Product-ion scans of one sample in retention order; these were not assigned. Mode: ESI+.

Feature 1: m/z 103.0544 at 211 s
- MAIN PEAKS (20-100%): 102.046
- OTHER PEAKS (0-20%): 103.055

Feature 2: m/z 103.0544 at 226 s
- MAIN PEAKS (20-100%): 101.034

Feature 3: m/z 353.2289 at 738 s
- MAIN PEAKS (20-100%): 264.123	252.096	239.098	233.086	225.132	219.088	180.040	166.078	163.124	144.045	141.057	130.066	129.072	110.975

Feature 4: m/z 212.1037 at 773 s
- MAIN PEAKS (20-100%): 170.079	168.079	168.063	156.081	152.061	143.072	129.070	128.062	127.054	116.058	115.054
- OTHER PEAKS (0-20%): 194.078	169.079	141.052

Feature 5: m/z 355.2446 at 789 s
- MAIN PEAKS (20-100%): 351.137	295.024	223.039	219.173	211.173	203.141	196.082	169.090	161.082	159.121	144.051	142.066	140.016	127.041

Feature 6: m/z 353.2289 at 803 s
- MAIN PEAKS (20-100%): 221.968	210.220	209.068	207.087	196.039	187.076	183.071	167.039	166.999	166.061	123.048	121.082	110.978	109.073

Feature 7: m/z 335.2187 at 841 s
- MAIN PEAKS (20-100%): 278.175	247.038	219.124	215.036	214.023	198.873	169.087	163.107	150.126	142.998	131.088	119.925	105.067	103.054

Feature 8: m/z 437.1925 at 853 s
- MAIN PEAKS (20-100%): 437.191	419.363	406.310	262.147	259.092	255.923	201.101	139.125	123.081	108.042	107.063
- OTHER PEAKS (0-20%): 395.853	327.045	212.108

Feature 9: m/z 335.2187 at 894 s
- MAIN PEAKS (20-100%): 213.161	203.100	198.115	195.086	192.080	172.971	149.102	134.060	124.103	121.099	119.050	105.071	101.059
- OTHER PEAKS (0-20%): 108.076

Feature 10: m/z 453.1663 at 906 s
- MAIN PEAKS (20-100%): 326.955	191.074	189.164	187.091	177.161	135.081	129.102	124.998	111.077	111.043	109.062	108.081
- OTHER PEAKS (0-20%): 208.144	181.132

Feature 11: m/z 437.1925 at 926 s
- MAIN PEAKS (20-100%): 437.191	409.266	325.185	303.123	289.103	285.034	169.044	141.064	125.067	121.098	108.044	107.048	103.027
- OTHER PEAKS (0-20%): 259.089

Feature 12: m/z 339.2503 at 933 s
- MAIN PEAKS (20-100%): 277.256	262.105	222.218	219.090	210.081	209.154	202.835	184.155	150.058	139.018	129.070	121.101	114.124	107.085

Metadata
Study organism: Environmental
Mass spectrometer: Agilent 6545 LC/Q-TOF
This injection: medium: GAM medium; treatment: Hydrocortisone
Dataset: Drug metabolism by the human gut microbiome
